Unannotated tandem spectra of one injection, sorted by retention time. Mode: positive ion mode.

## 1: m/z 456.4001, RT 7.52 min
84.994 : 70.8
85.998 : 4.3
93.038 : 1.3
95.053 : 4.0
97.070 : 1.5
109.071 : 1.5
123.090 : 1.2
144.076 : 10.7
295.286 : 2.2
313.299 : 2.3
397.323 : 15.3
398.326 : 5.4
453.326 : 1.4
456.400 : 100.0

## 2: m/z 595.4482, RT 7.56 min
172.079 : 9.7
181.085 : 2.1
306.199 : 3.2
306.701 : 1.7
309.207 : 100.0
310.211 : 21.4
311.215 : 2.6
533.253 : 6.1
534.254 : 2.7
593.275 : 30.2

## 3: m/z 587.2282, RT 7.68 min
455.219 : 3.0
456.225 : 2.7
482.204 : 4.2
483.214 : 12.0
484.221 : 6.3
485.227 : 3.0
500.217 : 3.0
511.210 : 12.8
512.212 : 4.7
527.207 : 11.4
528.211 : 5.5
543.236 : 13.0
544.242 : 5.7
587.228 : 100.0

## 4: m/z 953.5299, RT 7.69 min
341.198 : 0.6
355.185 : 0.5
639.402 : 1.0
641.421 : 0.7
651.300 : 8.4
652.301 : 3.3
653.309 : 0.7
705.349 : 3.2
706.348 : 1.7
791.474 : 0.8
792.479 : 0.7
950.611 : 0.6
951.570 : 0.9
953.530 : 100.0

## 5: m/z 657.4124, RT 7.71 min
325.165 : 16.7
338.174 : 8.1
339.183 : 35.1
340.190 : 17.7
341.198 : 26.8
342.203 : 7.8
355.178 : 58.9
356.183 : 17.2
357.195 : 16.4
371.175 : 13.6
373.186 : 10.0
654.389 : 7.8
655.398 : 100.0
657.411 : 62.4

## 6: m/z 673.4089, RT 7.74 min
297.173 : 18.4
325.129 : 49.8
339.146 : 18.7
339.182 : 56.2
341.198 : 50.5
355.178 : 100.0
356.184 : 27.9
357.194 : 51.7
359.211 : 32.2
371.175 : 54.6
373.189 : 27.5
387.170 : 55.0
671.398 : 83.8
673.412 : 84.5

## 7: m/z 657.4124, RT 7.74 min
337.167 : 11.6
338.173 : 8.4
339.181 : 47.9
340.186 : 14.2
341.199 : 32.0
343.212 : 9.9
355.179 : 60.6
356.181 : 12.1
357.193 : 17.9
371.174 : 14.9
373.188 : 17.8
654.383 : 9.2
655.431 : 100.0
657.415 : 82.9

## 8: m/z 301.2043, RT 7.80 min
93.037 : 49.4
105.039 : 75.4
107.055 : 74.1
119.057 : 77.1
121.073 : 59.7
131.058 : 63.4
133.074 : 81.8
145.075 : 75.3
149.071 : 84.3
157.078 : 52.0
159.093 : 86.3
161.073 : 47.4
163.088 : 79.1
175.089 : 100.0

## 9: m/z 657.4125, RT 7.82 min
174.079 : 9.7
311.151 : 12.4
325.167 : 12.4
339.183 : 40.0
340.190 : 45.1
341.198 : 33.9
342.201 : 8.0
355.180 : 67.9
356.181 : 15.3
357.194 : 19.5
369.158 : 9.2
371.175 : 7.7
655.397 : 100.0
657.413 : 47.2

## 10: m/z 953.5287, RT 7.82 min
184.053 : 2.2
333.156 : 2.1
337.165 : 3.3
338.169 : 1.6
355.182 : 2.1
405.129 : 1.5
651.369 : 1.9
655.403 : 1.4
677.315 : 8.2
678.314 : 1.8
679.332 : 8.3
680.333 : 2.3
791.482 : 2.1
953.529 : 100.0

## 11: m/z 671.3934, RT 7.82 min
311.150 : 17.5
325.132 : 37.9
339.184 : 41.3
341.198 : 45.3
353.162 : 31.7
354.168 : 18.5
355.179 : 100.0
356.183 : 30.1
357.194 : 34.1
371.175 : 53.5
385.156 : 18.4
546.519 : 17.4
669.379 : 33.7
671.393 : 73.4

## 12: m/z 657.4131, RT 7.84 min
174.079 : 24.5
311.150 : 89.9
312.154 : 19.0
325.166 : 35.5
339.183 : 78.1
340.190 : 100.0
341.197 : 86.2
342.202 : 22.7
355.179 : 58.5
357.195 : 33.2
369.157 : 21.1
373.190 : 20.4
655.398 : 76.6
657.412 : 81.5

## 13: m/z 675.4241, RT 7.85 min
339.183 : 32.8
341.198 : 100.0
342.202 : 23.0
343.214 : 16.2
355.178 : 34.1
356.183 : 21.1
357.195 : 27.9
359.211 : 23.7
371.174 : 42.5
373.189 : 18.6
387.171 : 15.3
672.403 : 23.0
673.409 : 60.6
675.419 : 39.3

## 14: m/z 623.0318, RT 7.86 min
331.945 : 6.0
333.157 : 8.1
351.951 : 6.1
393.960 : 11.6
413.969 : 11.5
415.967 : 13.0
455.983 : 14.4
475.991 : 15.0
477.987 : 30.4
540.005 : 81.6
541.009 : 8.5
558.016 : 22.2
621.391 : 10.1
623.031 : 100.0

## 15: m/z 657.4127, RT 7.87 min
311.150 : 35.0
339.183 : 60.2
340.189 : 29.2
341.197 : 64.2
342.201 : 19.5
355.178 : 55.6
356.183 : 19.1
357.194 : 34.0
369.159 : 18.8
371.176 : 32.9
373.156 : 17.5
373.191 : 19.6
655.400 : 65.1
657.415 : 100.0

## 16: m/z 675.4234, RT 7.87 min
339.184 : 49.9
341.199 : 100.0
342.201 : 23.7
343.212 : 29.6
355.178 : 67.6
356.183 : 31.5
357.195 : 37.9
359.210 : 27.5
371.174 : 52.2
373.189 : 31.9
387.169 : 22.7
672.394 : 25.5
673.408 : 81.8
675.426 : 53.2

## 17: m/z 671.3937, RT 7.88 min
325.129 : 21.9
339.148 : 38.6
339.183 : 66.5
341.198 : 64.4
353.164 : 20.8
354.169 : 25.6
355.178 : 100.0
356.182 : 24.2
357.194 : 50.2
359.212 : 20.4
371.174 : 58.8
373.190 : 20.1
669.406 : 33.0
671.397 : 65.5

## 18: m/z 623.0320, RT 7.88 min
289.930 : 5.4
331.944 : 7.8
333.156 : 5.4
393.965 : 12.4
413.971 : 7.4
415.968 : 8.4
455.982 : 13.6
475.988 : 13.9
477.985 : 24.8
540.003 : 72.1
541.008 : 6.8
558.015 : 21.7
621.394 : 9.2
623.032 : 100.0

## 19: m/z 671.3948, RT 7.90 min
311.151 : 25.2
325.131 : 25.6
339.148 : 45.7
339.182 : 67.8
341.199 : 43.0
353.164 : 19.2
354.171 : 30.2
355.178 : 100.0
356.185 : 27.8
357.194 : 45.2
371.175 : 68.1
373.188 : 20.9
669.406 : 24.9
671.397 : 61.0

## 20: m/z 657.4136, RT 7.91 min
323.188 : 10.4
339.185 : 39.4
340.190 : 15.9
341.200 : 64.7
342.206 : 17.1
343.215 : 11.6
355.179 : 61.6
356.182 : 13.6
357.194 : 18.6
371.174 : 27.5
373.189 : 16.0
654.381 : 12.7
655.396 : 54.3
657.414 : 100.0

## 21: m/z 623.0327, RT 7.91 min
331.943 : 11.9
333.157 : 7.7
351.953 : 7.5
393.963 : 17.1
413.971 : 10.9
415.968 : 12.8
455.985 : 16.9
475.992 : 19.7
477.985 : 30.4
540.005 : 89.0
541.007 : 9.6
558.016 : 29.3
621.393 : 9.8
623.032 : 100.0

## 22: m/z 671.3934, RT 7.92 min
188.024 : 15.6
202.040 : 30.2
257.063 : 18.6
311.150 : 44.4
325.130 : 44.9
339.147 : 62.5
339.182 : 64.4
341.200 : 24.6
354.171 : 35.9
355.178 : 100.0
356.183 : 19.9
357.193 : 30.6
371.175 : 42.0
671.396 : 45.7

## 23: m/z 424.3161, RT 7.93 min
93.039 : 5.6
95.052 : 7.9
104.078 : 5.4
119.054 : 5.9
135.053 : 5.4
137.054 : 7.0
143.064 : 5.2
157.082 : 5.1
181.063 : 8.4
195.042 : 6.5
360.317 : 12.5
361.322 : 5.9
365.193 : 6.1
424.315 : 100.0

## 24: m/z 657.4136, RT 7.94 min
325.202 : 15.4
339.182 : 77.0
340.187 : 23.7
341.198 : 74.1
342.204 : 18.4
343.214 : 40.9
355.180 : 59.6
356.182 : 24.6
357.193 : 23.0
371.175 : 36.3
373.189 : 20.9
654.383 : 19.8
655.399 : 75.1
657.412 : 100.0

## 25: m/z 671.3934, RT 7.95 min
311.149 : 6.5
323.187 : 6.2
325.130 : 5.6
339.148 : 12.1
339.182 : 33.7
340.186 : 7.9
341.198 : 7.1
354.171 : 7.1
355.179 : 100.0
356.183 : 21.8
357.192 : 13.0
371.175 : 14.7
669.404 : 5.4
671.394 : 15.0

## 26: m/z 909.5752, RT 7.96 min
104.077 : 3.5
184.052 : 5.3
459.303 : 10.3
460.308 : 3.8
501.240 : 3.4
653.317 : 6.8
654.325 : 6.4
655.324 : 4.0
657.344 : 3.4
851.562 : 5.8
905.526 : 47.8
906.533 : 100.0
907.532 : 44.6
909.575 : 46.4

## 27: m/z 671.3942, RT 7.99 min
262.238 : 17.7
339.184 : 51.2
340.188 : 18.8
341.198 : 24.4
353.160 : 14.4
355.179 : 100.0
356.183 : 26.9
357.194 : 35.8
371.172 : 40.3
373.188 : 15.9
528.514 : 15.5
546.523 : 20.9
669.389 : 18.7
671.396 : 58.8

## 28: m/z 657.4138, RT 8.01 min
339.184 : 88.5
340.189 : 46.0
341.198 : 71.0
342.204 : 20.2
343.214 : 34.3
355.178 : 66.3
356.182 : 20.7
357.194 : 36.5
371.175 : 34.7
373.190 : 23.4
654.415 : 16.4
654.566 : 15.9
655.399 : 68.2
657.413 : 100.0

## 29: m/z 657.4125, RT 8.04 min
311.185 : 12.1
339.183 : 100.0
340.189 : 50.5
341.198 : 96.1
342.201 : 20.8
343.215 : 36.3
355.179 : 99.1
356.182 : 19.5
357.193 : 26.8
371.174 : 27.6
373.191 : 27.3
654.408 : 13.6
655.397 : 81.0
657.415 : 79.6

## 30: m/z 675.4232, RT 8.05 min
327.183 : 28.6
339.181 : 88.7
341.199 : 93.2
343.214 : 100.0
355.180 : 87.3
356.182 : 38.5
357.194 : 63.2
359.212 : 27.2
371.173 : 58.9
373.191 : 35.4
387.171 : 28.8
672.406 : 32.8
673.416 : 94.2
675.426 : 82.3

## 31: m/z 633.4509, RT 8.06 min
119.058 : 35.8
121.072 : 31.8
131.058 : 34.3
145.077 : 31.7
159.093 : 38.7
161.109 : 36.7
185.112 : 33.9
187.127 : 30.8
201.143 : 35.3
267.197 : 38.4
285.209 : 33.3
331.217 : 46.0
359.248 : 41.2
633.451 : 100.0

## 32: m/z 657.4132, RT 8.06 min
339.182 : 64.1
340.189 : 31.1
341.199 : 51.3
342.202 : 11.6
343.215 : 25.4
355.178 : 93.5
356.182 : 13.7
357.194 : 27.8
371.175 : 21.3
373.189 : 19.3
654.424 : 12.1
654.570 : 11.1
655.398 : 100.0
657.414 : 65.9

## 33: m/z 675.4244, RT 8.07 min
339.183 : 80.5
340.187 : 30.5
341.197 : 91.6
343.214 : 41.9
355.179 : 100.0
356.184 : 26.9
357.194 : 83.3
371.174 : 61.2
373.190 : 40.8
387.172 : 28.4
389.185 : 25.6
672.402 : 27.0
673.416 : 93.3
675.428 : 81.4

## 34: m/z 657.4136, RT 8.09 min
323.187 : 8.6
339.183 : 43.8
340.189 : 25.4
341.198 : 47.2
342.204 : 11.8
343.215 : 16.7
355.179 : 100.0
356.182 : 24.8
357.193 : 22.0
371.174 : 16.6
373.191 : 17.0
654.421 : 21.9
655.398 : 99.0
657.412 : 63.9

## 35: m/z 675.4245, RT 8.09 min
339.184 : 77.3
340.188 : 29.1
341.197 : 72.1
343.176 : 35.7
343.213 : 33.0
355.179 : 89.5
356.184 : 32.0
357.193 : 59.0
371.175 : 61.4
373.191 : 31.8
387.170 : 27.3
672.393 : 23.9
673.412 : 100.0
675.426 : 85.7

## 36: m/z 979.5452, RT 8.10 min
184.049 : 3.2
333.159 : 4.9
355.184 : 3.0
371.178 : 4.1
373.192 : 3.9
659.411 : 3.8
660.430 : 4.4
677.314 : 4.0
677.350 : 3.4
678.330 : 4.0
718.595 : 3.8
976.614 : 3.1
977.627 : 6.6
979.545 : 100.0

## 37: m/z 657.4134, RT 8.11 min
310.180 : 18.7
339.183 : 75.1
340.188 : 32.1
341.199 : 99.0
342.203 : 23.3
343.214 : 31.0
355.179 : 92.4
356.184 : 25.4
357.193 : 32.1
371.174 : 21.9
373.191 : 21.9
654.570 : 14.5
655.399 : 100.0
657.413 : 71.8

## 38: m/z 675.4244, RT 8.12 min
339.183 : 49.6
341.198 : 50.8
343.214 : 29.3
355.179 : 100.0
356.182 : 39.4
357.193 : 31.8
359.211 : 24.2
371.174 : 51.0
373.190 : 31.6
389.186 : 21.1
547.529 : 19.8
672.404 : 22.3
673.409 : 84.7
675.424 : 80.9

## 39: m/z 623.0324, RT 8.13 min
237.056 : 4.7
331.943 : 8.9
339.181 : 5.2
353.948 : 4.7
393.964 : 15.1
413.971 : 8.8
415.965 : 8.4
455.983 : 13.0
475.988 : 17.2
477.985 : 23.8
540.004 : 71.0
541.009 : 7.7
558.016 : 23.2
623.032 : 100.0

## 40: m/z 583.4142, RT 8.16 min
105.040 : 69.0
119.057 : 91.6
133.074 : 85.3
145.076 : 79.1
157.077 : 100.0
161.108 : 63.8
169.079 : 63.1
171.095 : 73.8
173.110 : 62.6
183.096 : 64.1
185.111 : 60.4
195.097 : 65.9
199.129 : 70.5
209.113 : 99.1

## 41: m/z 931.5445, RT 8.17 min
104.076 : 0.7
184.052 : 1.2
300.277 : 0.6
333.228 : 0.9
566.547 : 2.5
567.552 : 1.1
655.335 : 4.9
656.338 : 2.0
679.333 : 4.1
680.336 : 2.4
769.487 : 1.5
873.528 : 0.6
928.672 : 0.6
931.544 : 100.0

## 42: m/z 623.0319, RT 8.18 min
237.057 : 6.6
331.942 : 7.2
351.952 : 7.7
355.177 : 11.6
393.966 : 12.0
413.970 : 10.6
415.963 : 7.1
455.983 : 10.1
475.992 : 16.1
477.985 : 24.3
540.005 : 74.1
541.004 : 10.1
558.014 : 27.0
623.032 : 100.0

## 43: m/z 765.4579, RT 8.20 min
124.970 : 1.3
147.095 : 0.8
184.052 : 78.0
185.055 : 3.0
305.200 : 1.6
333.233 : 1.0
339.178 : 0.9
489.243 : 16.9
490.247 : 5.1
517.274 : 11.5
518.279 : 4.1
763.499 : 1.9
765.457 : 100.0

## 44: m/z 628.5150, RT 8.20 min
84.995 : 11.1
95.053 : 5.4
109.071 : 3.3
144.076 : 3.4
145.023 : 11.2
151.124 : 9.3
169.137 : 8.7
204.101 : 3.1
239.221 : 2.6
339.184 : 4.4
355.179 : 4.9
625.422 : 15.0
626.423 : 7.9
628.515 : 100.0

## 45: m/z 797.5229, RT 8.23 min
105.039 : 4.9
131.059 : 5.5
145.076 : 4.8
159.092 : 6.1
161.109 : 8.5
175.125 : 5.5
184.052 : 100.0
185.057 : 5.4
241.178 : 5.4
267.198 : 6.4
285.208 : 5.1
333.232 : 32.9
334.235 : 9.4
359.249 : 8.7

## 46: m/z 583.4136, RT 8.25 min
107.054 : 48.0
119.057 : 75.1
133.074 : 63.5
143.059 : 49.1
145.075 : 89.1
157.077 : 100.0
159.094 : 50.9
169.079 : 51.0
171.095 : 66.3
173.109 : 60.1
183.096 : 55.3
185.111 : 49.0
199.129 : 56.5
209.113 : 80.0

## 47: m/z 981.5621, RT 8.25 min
341.196 : 1.2
353.156 : 1.2
355.177 : 1.2
357.194 : 1.1
544.363 : 1.1
679.331 : 7.0
680.335 : 2.4
705.343 : 2.3
706.350 : 1.2
819.508 : 1.4
978.623 : 1.7
979.558 : 1.3
979.654 : 1.8
981.562 : 100.0

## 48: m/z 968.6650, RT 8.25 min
104.076 : 5.2
132.076 : 2.4
314.088 : 8.6
339.184 : 1.8
355.177 : 2.0
371.175 : 2.3
544.363 : 57.6
545.365 : 21.4
546.373 : 4.1
562.373 : 16.0
563.374 : 8.7
655.405 : 2.7
965.602 : 2.3
968.664 : 100.0

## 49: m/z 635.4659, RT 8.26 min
107.055 : 68.6
121.073 : 89.9
133.074 : 69.3
147.092 : 73.7
159.093 : 62.0
161.107 : 56.6
173.110 : 67.0
307.215 : 63.6
324.199 : 62.0
333.232 : 71.7
339.181 : 63.3
355.178 : 68.0
633.437 : 77.4
635.465 : 100.0

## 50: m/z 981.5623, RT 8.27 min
355.178 : 1.3
544.362 : 0.9
653.315 : 3.2
654.319 : 1.1
679.329 : 3.2
680.341 : 1.5
705.355 : 1.4
731.364 : 3.1
732.367 : 1.5
819.503 : 0.8
978.663 : 0.8
979.540 : 1.8
979.606 : 1.0
981.560 : 100.0

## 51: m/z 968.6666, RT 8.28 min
104.075 : 11.0
132.075 : 2.7
135.053 : 2.3
184.054 : 2.3
314.087 : 7.4
355.178 : 3.4
544.361 : 59.2
545.363 : 21.9
546.365 : 4.3
562.372 : 21.1
563.375 : 8.8
564.385 : 2.2
655.399 : 2.3
968.666 : 100.0

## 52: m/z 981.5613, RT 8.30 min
149.071 : 0.8
343.214 : 0.8
355.179 : 0.8
653.311 : 3.9
654.324 : 1.3
679.330 : 0.9
731.363 : 6.1
732.370 : 2.8
733.367 : 0.8
978.620 : 0.8
978.662 : 0.8
979.571 : 0.8
979.637 : 0.9
981.562 : 100.0

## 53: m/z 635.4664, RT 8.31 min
131.058 : 36.6
133.075 : 47.6
135.091 : 38.5
145.076 : 33.9
147.092 : 35.5
171.096 : 37.8
173.111 : 48.3
307.216 : 65.2
317.198 : 38.8
339.181 : 37.5
355.177 : 40.2
387.206 : 45.2
633.417 : 59.0
635.467 : 100.0

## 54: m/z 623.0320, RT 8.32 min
309.206 : 14.1
331.943 : 9.3
338.174 : 7.0
339.181 : 8.7
393.964 : 14.2
413.973 : 10.7
415.968 : 13.9
455.983 : 17.9
475.989 : 18.2
477.986 : 34.8
540.004 : 88.8
541.007 : 7.2
558.015 : 27.7
623.032 : 100.0

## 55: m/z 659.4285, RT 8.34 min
325.204 : 7.6
339.183 : 22.1
340.190 : 11.3
341.200 : 25.6
343.212 : 10.5
355.179 : 32.1
356.184 : 9.6
357.194 : 10.8
371.175 : 34.6
372.178 : 6.6
373.190 : 9.6
656.407 : 12.4
657.416 : 43.9
659.428 : 100.0

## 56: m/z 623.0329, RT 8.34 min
309.208 : 27.4
310.211 : 9.1
337.167 : 12.8
339.181 : 9.9
393.964 : 19.0
413.970 : 12.9
415.966 : 11.3
455.981 : 18.3
475.991 : 16.6
477.986 : 27.0
540.004 : 83.4
541.006 : 8.3
558.015 : 26.5
623.032 : 100.0

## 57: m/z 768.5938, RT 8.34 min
124.973 : 1.5
184.052 : 100.0
185.056 : 5.3
491.256 : 4.1
492.263 : 1.6
515.260 : 4.8
516.266 : 1.5
765.458 : 32.0
766.461 : 22.7
768.593 : 6.7

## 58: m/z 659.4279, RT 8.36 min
339.183 : 34.5
340.187 : 15.1
341.199 : 49.4
342.203 : 12.5
343.216 : 15.2
355.179 : 52.0
356.183 : 16.9
357.194 : 22.5
371.175 : 44.3
372.178 : 10.8
373.190 : 15.4
656.415 : 18.2
657.416 : 55.3
659.427 : 100.0

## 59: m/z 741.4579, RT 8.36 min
149.108 : 2.7
173.108 : 3.3
184.052 : 55.6
215.162 : 5.2
307.215 : 8.2
331.217 : 4.7
491.260 : 24.6
492.262 : 7.5
493.271 : 3.1
555.497 : 3.5
738.555 : 5.9
739.488 : 2.9
739.556 : 4.8
741.457 : 100.0

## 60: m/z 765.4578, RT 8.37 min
86.063 : 1.3
124.971 : 1.5
135.090 : 1.5
184.052 : 96.5
185.055 : 3.8
243.071 : 2.4
491.257 : 10.7
492.261 : 3.5
515.258 : 16.6
516.265 : 5.5
517.274 : 1.3
762.582 : 1.3
763.497 : 6.9
765.458 : 100.0

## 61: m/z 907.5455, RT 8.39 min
104.077 : 2.5
132.075 : 1.3
184.054 : 2.0
309.234 : 1.0
355.184 : 0.8
631.329 : 1.3
655.332 : 7.5
656.336 : 2.9
738.461 : 1.1
745.490 : 1.3
851.564 : 1.4
904.592 : 1.9
905.590 : 1.8
907.545 : 100.0

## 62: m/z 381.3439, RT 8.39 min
97.069 : 23.8
105.039 : 36.7
117.040 : 35.8
123.088 : 26.7
131.058 : 22.1
133.074 : 49.2
145.075 : 82.1
147.092 : 67.2
157.078 : 41.4
159.093 : 100.0
173.110 : 30.8
199.129 : 25.9
213.144 : 31.3
381.343 : 97.9

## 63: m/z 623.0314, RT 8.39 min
309.205 : 7.2
331.943 : 8.1
351.950 : 7.7
393.963 : 12.7
413.972 : 9.0
415.964 : 13.1
455.983 : 15.5
457.978 : 5.6
475.989 : 16.3
477.987 : 31.1
540.003 : 90.5
541.003 : 9.7
558.014 : 30.5
623.031 : 100.0

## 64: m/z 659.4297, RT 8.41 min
327.183 : 17.1
339.182 : 23.3
341.198 : 42.6
342.203 : 12.9
343.214 : 19.0
355.179 : 54.6
356.183 : 19.9
357.194 : 32.8
371.174 : 100.0
372.178 : 24.5
373.187 : 17.3
656.406 : 19.5
657.415 : 85.2
659.428 : 65.1

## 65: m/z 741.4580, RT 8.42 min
104.076 : 2.2
105.038 : 2.3
151.049 : 2.2
184.051 : 56.7
185.055 : 4.0
489.240 : 15.5
490.248 : 4.8
493.272 : 10.1
494.274 : 3.8
738.464 : 2.5
738.551 : 5.3
739.461 : 4.2
739.574 : 3.9
741.457 : 100.0

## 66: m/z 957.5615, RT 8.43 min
184.050 : 2.4
338.176 : 2.0
341.193 : 2.4
357.191 : 2.2
387.172 : 2.1
627.420 : 2.2
643.439 : 2.0
655.326 : 6.6
656.343 : 3.3
705.352 : 3.4
791.476 : 3.4
954.647 : 2.7
955.581 : 4.9
957.558 : 100.0

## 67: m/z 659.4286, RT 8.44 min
327.145 : 19.9
339.184 : 30.6
341.199 : 38.6
343.215 : 19.3
353.163 : 12.4
355.179 : 71.5
356.184 : 22.7
357.195 : 31.3
371.174 : 100.0
372.179 : 25.0
373.189 : 17.9
656.400 : 11.6
657.415 : 94.4
659.429 : 56.6

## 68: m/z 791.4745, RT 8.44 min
104.075 : 4.1
146.957 : 6.3
184.052 : 80.3
367.314 : 3.6
372.215 : 4.0
489.244 : 24.4
490.248 : 8.4
543.291 : 6.2
731.509 : 8.4
737.547 : 3.5
788.498 : 6.0
788.568 : 12.3
789.545 : 15.3
791.474 : 100.0

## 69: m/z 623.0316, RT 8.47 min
309.207 : 10.0
331.944 : 8.7
339.182 : 7.8
351.952 : 7.4
393.964 : 12.5
413.972 : 7.2
415.967 : 11.4
455.984 : 11.2
475.990 : 17.8
477.985 : 31.6
540.003 : 73.6
541.004 : 9.3
558.016 : 22.9
623.032 : 100.0

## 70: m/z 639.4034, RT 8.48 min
260.223 : 23.6
324.195 : 100.0
325.199 : 30.0
334.299 : 13.3
338.174 : 21.4
339.183 : 16.8
355.180 : 33.4
356.185 : 13.7
498.465 : 55.0
499.466 : 15.2
516.474 : 68.8
517.478 : 20.1
637.391 : 18.8
639.405 : 55.9

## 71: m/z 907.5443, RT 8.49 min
104.076 : 1.1
184.055 : 1.0
313.264 : 1.5
651.301 : 3.4
652.302 : 1.2
659.364 : 8.0
660.365 : 3.3
661.369 : 0.7
745.491 : 1.7
746.494 : 0.8
767.467 : 0.9
851.554 : 0.9
904.581 : 0.8
907.544 : 100.0

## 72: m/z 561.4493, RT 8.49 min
109.071 : 9.7
121.073 : 10.9
133.074 : 19.6
147.091 : 20.1
171.095 : 7.7
203.161 : 7.5
213.144 : 31.5
231.157 : 32.7
232.161 : 8.9
239.222 : 9.9
282.265 : 9.2
305.200 : 22.2
313.262 : 100.0
314.265 : 22.5

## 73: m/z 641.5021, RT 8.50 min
260.223 : 33.4
262.237 : 12.2
324.196 : 10.9
334.301 : 18.5
339.184 : 11.5
355.180 : 30.9
357.195 : 19.3
498.464 : 72.7
499.465 : 25.3
500.476 : 20.2
516.474 : 100.0
517.477 : 42.4
518.486 : 28.5
639.404 : 29.2

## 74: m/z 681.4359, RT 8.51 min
161.072 : 6.9
175.089 : 8.3
285.207 : 5.8
315.187 : 7.0
339.181 : 13.2
355.176 : 10.9
369.194 : 23.0
370.192 : 10.5
429.220 : 10.0
621.417 : 6.4
678.441 : 34.9
678.561 : 7.5
679.444 : 22.0
681.433 : 100.0

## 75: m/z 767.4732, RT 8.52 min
135.089 : 0.9
161.110 : 1.2
184.052 : 31.5
185.056 : 1.5
307.214 : 1.0
331.216 : 1.3
333.232 : 2.3
491.258 : 15.7
492.263 : 4.7
493.266 : 0.8
517.275 : 11.8
518.277 : 3.2
519.277 : 0.9
767.473 : 100.0

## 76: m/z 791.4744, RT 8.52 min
161.109 : 0.6
184.052 : 6.1
243.068 : 1.7
333.234 : 0.6
515.259 : 14.2
516.262 : 3.3
517.275 : 13.1
518.277 : 4.1
731.504 : 0.5
788.577 : 0.9
789.506 : 0.7
789.559 : 0.7
791.474 : 100.0

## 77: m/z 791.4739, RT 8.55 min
91.007 : 0.9
104.075 : 0.9
119.056 : 0.7
184.052 : 8.6
185.022 : 0.8
243.069 : 2.5
333.232 : 0.9
515.259 : 16.6
516.262 : 5.3
517.274 : 17.2
518.278 : 4.9
788.569 : 0.8
789.555 : 0.9
791.474 : 100.0

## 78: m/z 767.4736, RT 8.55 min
133.073 : 2.1
159.094 : 2.3
161.110 : 3.3
173.111 : 2.1
184.052 : 70.4
185.056 : 2.6
257.177 : 2.0
331.215 : 2.2
333.232 : 4.2
491.259 : 17.1
492.263 : 4.4
517.273 : 12.7
518.277 : 3.0
767.474 : 100.0

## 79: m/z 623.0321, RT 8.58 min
309.208 : 82.0
310.210 : 16.8
331.944 : 8.4
337.167 : 13.8
393.964 : 10.6
413.969 : 8.9
415.966 : 9.9
455.984 : 14.6
475.991 : 15.8
477.987 : 28.6
540.005 : 73.9
541.007 : 10.8
558.015 : 22.3
623.032 : 100.0

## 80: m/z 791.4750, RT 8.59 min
104.077 : 11.5
184.053 : 99.4
477.315 : 6.6
515.264 : 14.8
516.263 : 6.3
517.271 : 14.9
518.285 : 5.7
731.500 : 9.7
737.545 : 6.5
772.571 : 6.1
788.580 : 17.0
789.519 : 14.1
789.557 : 14.0
791.475 : 100.0

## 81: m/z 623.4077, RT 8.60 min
309.207 : 100.0
310.210 : 21.0
331.944 : 5.1
337.167 : 14.6
338.174 : 4.2
393.965 : 9.7
413.971 : 5.9
415.965 : 5.1
455.983 : 7.8
475.989 : 9.4
477.986 : 18.2
540.004 : 44.4
558.016 : 13.8
623.410 : 7.4

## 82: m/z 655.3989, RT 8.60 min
262.240 : 20.3
309.136 : 18.5
338.174 : 18.0
339.184 : 56.5
340.186 : 13.0
341.197 : 18.9
355.179 : 100.0
356.182 : 21.4
357.191 : 13.4
371.175 : 32.7
516.473 : 23.9
534.484 : 30.4
653.388 : 20.2
655.402 : 53.3

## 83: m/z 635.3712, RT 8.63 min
321.171 : 100.0
322.175 : 20.8
323.179 : 2.4
337.167 : 20.5
338.172 : 5.9
339.183 : 10.8
340.187 : 1.8
344.209 : 4.1
345.216 : 1.3
355.179 : 2.9
356.180 : 1.4
633.151 : 1.4
633.414 : 1.1
635.372 : 2.9

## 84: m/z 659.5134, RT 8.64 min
262.238 : 70.3
263.242 : 11.1
296.245 : 19.6
297.172 : 9.0
299.189 : 13.7
339.183 : 10.7
341.198 : 9.3
355.178 : 15.7
371.173 : 28.4
516.475 : 91.3
517.479 : 35.2
534.487 : 100.0
535.491 : 41.7
657.416 : 21.3

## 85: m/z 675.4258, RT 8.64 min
339.184 : 27.7
341.198 : 26.4
343.213 : 23.0
355.180 : 100.0
356.185 : 28.4
357.192 : 21.6
371.175 : 52.6
372.180 : 14.8
387.168 : 18.0
529.515 : 15.7
547.525 : 15.2
672.445 : 23.9
673.446 : 40.0
675.426 : 43.1

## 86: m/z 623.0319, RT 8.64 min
289.928 : 6.2
309.208 : 9.3
331.944 : 8.1
393.964 : 16.2
413.971 : 11.7
415.966 : 12.1
455.980 : 15.7
457.980 : 5.5
475.989 : 16.4
477.986 : 28.2
540.005 : 88.9
541.006 : 8.9
558.015 : 24.6
623.033 : 100.0

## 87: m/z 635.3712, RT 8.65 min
121.071 : 1.0
309.230 : 1.7
321.172 : 100.0
322.175 : 23.4
323.178 : 2.5
337.167 : 19.9
338.172 : 4.9
339.184 : 9.1
340.188 : 1.6
355.179 : 2.3
633.153 : 1.3
633.425 : 1.2
635.370 : 2.3

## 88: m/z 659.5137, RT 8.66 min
262.239 : 70.0
263.241 : 17.7
296.245 : 17.5
339.183 : 8.4
341.199 : 7.5
355.179 : 9.9
371.175 : 23.0
486.462 : 7.7
498.465 : 8.1
516.475 : 85.5
517.478 : 38.3
534.486 : 100.0
535.489 : 36.2
657.415 : 15.0

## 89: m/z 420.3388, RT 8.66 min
109.072 : 1.8
142.099 : 2.0
149.034 : 1.8
164.080 : 1.9
245.137 : 1.8
249.096 : 2.7
293.284 : 6.9
333.162 : 1.8
349.354 : 6.8
350.347 : 4.3
363.364 : 7.3
364.367 : 4.2
405.215 : 2.0
420.340 : 100.0

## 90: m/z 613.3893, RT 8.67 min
95.053 : 40.5
121.071 : 43.0
133.074 : 38.8
145.075 : 30.8
149.106 : 28.5
161.109 : 30.1
163.051 : 43.0
255.163 : 34.3
297.173 : 35.1
299.190 : 76.2
334.233 : 31.1
610.456 : 66.7
610.496 : 45.5
611.414 : 100.0

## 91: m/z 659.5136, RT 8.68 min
262.239 : 79.9
263.242 : 13.9
296.246 : 20.3
339.182 : 9.0
350.297 : 8.3
353.165 : 10.5
355.179 : 22.6
371.174 : 20.3
486.464 : 9.3
516.475 : 87.3
517.477 : 32.4
534.486 : 100.0
535.490 : 41.0
657.420 : 20.0

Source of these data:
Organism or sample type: Sarcophyton glaucum
Acquired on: maXis
Preparation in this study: Dried coral extracted with dichloromethane-methanol (1:1); reverse-phase C18 LC, ESI positive mode on a Bruker maXis QTOF.
Method: C18 reverse phase, ESI positive, maXis
Material: soft coral, dried
Setting: marine, 5-30 m depth
Extract: dichloromethane-methanol (1:1)
Data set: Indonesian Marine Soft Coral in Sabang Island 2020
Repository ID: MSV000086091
